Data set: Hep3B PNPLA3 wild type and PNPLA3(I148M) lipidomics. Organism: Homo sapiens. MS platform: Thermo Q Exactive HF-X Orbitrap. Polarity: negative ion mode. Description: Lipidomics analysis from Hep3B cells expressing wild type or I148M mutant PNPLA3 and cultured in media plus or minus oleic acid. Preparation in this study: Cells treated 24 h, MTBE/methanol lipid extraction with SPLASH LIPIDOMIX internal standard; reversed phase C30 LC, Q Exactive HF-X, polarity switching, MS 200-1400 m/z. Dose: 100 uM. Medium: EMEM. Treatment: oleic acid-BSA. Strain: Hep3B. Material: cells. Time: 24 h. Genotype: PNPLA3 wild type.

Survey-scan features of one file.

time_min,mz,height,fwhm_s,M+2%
0.71,212.881,6.7e4,26,-
0.74,224.803,4.2e4,31,-
0.75,210.884,9.4e4,32,-
0.82,222.978,5.0e4,6,-
0.83,207.836,3.5e4,3,-
0.86,384.935,3.3e5,7,-
0.86,231.992,1.1e5,7,-
0.86,217.976,1.0e5,5,-
0.86,306.919,1.0e5,4,-
0.86,249.964,7.0e4,6,-
0.86,374.907,6.3e4,4,-
0.86,264.934,6.2e4,5,-
0.86,332.922,5.4e4,4,-
0.86,312.095,5.2e4,12,-
0.86,238.931,5.2e4,4,-
0.86,510.881,5.0e4,7,-
0.86,442.894,5.0e4,6,-
0.86,294.953,5.0e4,7,-
0.86,714.844,3.9e4,9,-
0.86,578.869,3.8e4,10,-
0.86,646.857,3.7e4,9,-
0.88,452.923,2.1e5,8,-
0.88,520.910,1.7e5,8,-
0.88,588.898,1.5e5,8,-
0.88,656.885,1.1e5,8,-
0.88,226.966,9.6e4,8,15
0.88,369.044,9.6e4,7,-
0.88,724.873,8.9e4,8,-
0.88,298.943,5.5e4,7,-
0.88,202.928,5.4e4,5,-
0.88,792.860,4.7e4,8,-
0.89,248.902,1.2e5,10,16
0.89,301.072,5.1e4,6,-
0.89,604.871,3.6e4,8,-
0.91,213.055,4.6e4,12,-
0.91,227.092,4.4e4,10,-
0.93,242.943,1.5e5,14,-
0.93,222.878,9.9e4,9,-
0.93,216.879,5.3e4,10,-
0.93,239.092,4.6e4,8,-
